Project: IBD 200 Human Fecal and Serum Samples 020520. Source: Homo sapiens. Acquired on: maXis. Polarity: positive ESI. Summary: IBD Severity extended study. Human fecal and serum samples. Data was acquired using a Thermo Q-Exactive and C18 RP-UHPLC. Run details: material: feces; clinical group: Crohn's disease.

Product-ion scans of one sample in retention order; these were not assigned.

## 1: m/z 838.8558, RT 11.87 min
strong (>30%): 226.9511 362.9276 430.9144
medium (5-30%): 90.9775 123.0385 158.9631 179.0689 197.0758 200.9499 201.9553 231.0597 267.1180 271.1146 294.9420 295.1479 329.1354 363.9310 404.9183 431.9200 434.9575 472.8982 498.8978 566.8920 835.4194 835.5886
weak (<5%): 366.9596 379.1777 385.1816

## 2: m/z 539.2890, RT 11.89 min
strong (>30%): 200.9517
medium (5-30%): 64.9772 90.9757 121.0610 123.0418 132.9880 158.9640 179.0685 181.0830 205.0805 209.0792 219.1283 223.0926 226.9521 235.1299 237.1061 251.0898 251.1270 279.1581 291.1541 293.1305 295.1474 299.1109 311.1515 323.1524 333.1595 351.1739 537.2512

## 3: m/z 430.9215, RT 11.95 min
strong (>30%): 90.9760 158.9626
medium (5-30%): 226.9531
weak (<5%): 123.0378 179.0696 227.9514 237.1112 239.0885 429.3121

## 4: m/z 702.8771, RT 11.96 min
strong (>30%): 226.9518
medium (5-30%): 123.0409 158.9624 216.9196 267.1180 362.9245 367.1735 700.6251
weak (<5%): 90.9768 121.0602 141.0519 172.9519 193.0787 200.9504 225.1009 227.9557 235.1304 252.9712 253.1418 295.1491 327.1386 351.1682 363.9310 430.9172 498.9041 541.4026 699.6320

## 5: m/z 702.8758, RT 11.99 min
strong (>30%): 226.9514
medium (5-30%): 90.9764 158.9631 197.0770 200.9508 209.0782 294.9347 362.9261 430.9164 699.6211
weak (<5%): 153.0491 177.0927 178.1011 179.0637 181.0860 193.0833 228.9559 230.9864 237.1148 238.1512 251.1259 295.1468 329.1504 337.1547 367.1759 383.1690 700.6136 701.3313

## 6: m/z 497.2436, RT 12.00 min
strong (>30%): 90.9762 158.9633 226.9510
medium (5-30%): 121.0600 123.0417 163.0535 164.0720 179.0661 193.0816 209.0828 221.0751 221.1107 223.0932 235.1331 237.1095 241.1048 249.1196 251.1259 253.1409 267.1212 294.1391 295.1489 367.1717 495.2626
weak (<5%): 231.0625 283.1941

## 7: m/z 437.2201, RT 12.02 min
strong (>30%): 90.9755 121.0618 123.0401 162.9976 163.0705 175.0347 177.0865 184.8899 193.0809 195.0965 205.0834 209.0791 221.1146 237.1101 251.0888 265.1041 375.2125 435.2248 435.2716
medium (5-30%): 80.9481 82.9452 137.0553 179.0683 249.1136 252.8764 263.1251 265.1382 307.1481

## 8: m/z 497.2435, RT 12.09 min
strong (>30%): 90.9760 158.9633 226.9509
medium (5-30%): 83.0602 123.0427 137.0620 166.0584 195.1024 211.0972 253.1012 309.1696 318.7968 495.2886 495.3408
weak (<5%): 163.0717 200.9566 223.0989 235.1300 244.8490 249.1113 275.1634 291.0794 365.1992 437.2214

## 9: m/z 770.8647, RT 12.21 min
strong (>30%): 226.9493 362.9272 430.9095
medium (5-30%): 90.9759 123.0392 158.9630 200.9519 218.9196 237.1111 267.1194 294.9326 395.2231
weak (<5%): 80.9464 177.0904 181.0834 197.0789 217.1209 229.0548 234.0391 253.1378 265.1054 293.1366 298.9729 311.1360 401.1826 455.2652 467.2517 714.6591

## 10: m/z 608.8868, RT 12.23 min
strong (>30%): 200.9517
medium (5-30%): 64.9774 123.0406 137.0588 158.9653 179.0676 181.0836 193.0862 203.1023 226.9517 237.1053 251.1271 253.1049 295.1551 336.9266
weak (<5%): 80.9456 131.0065 132.9864 177.0858 184.9002 195.0976 205.0419 221.0366 223.0940 263.1284 279.1919 311.1522 351.1753

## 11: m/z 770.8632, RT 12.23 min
strong (>30%): 226.9514 362.9251
medium (5-30%): 123.0417 158.9639 197.0769 209.0753 237.1123 294.9320 295.1446 309.1723 352.8918 430.9138 767.6592
weak (<5%): 193.0852 216.9298 227.9562 232.9043 298.9701 336.9262 351.1754 397.0055 428.8431 431.9157 439.2312 441.1744 483.2567 498.8988 567.3463

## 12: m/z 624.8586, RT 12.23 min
strong (>30%): 622.0286
medium (5-30%): 226.9508 540.0059 623.0312
weak (<5%): 90.9749 123.0424 158.9624 179.0659 179.1038 181.0815 193.0888 195.1082 216.9218 218.9206 219.1001 251.1203 253.1023 293.1375 295.1469 311.1434 393.9735 413.9768 415.9716 455.9848 475.9896 477.9921 541.0103 558.0168
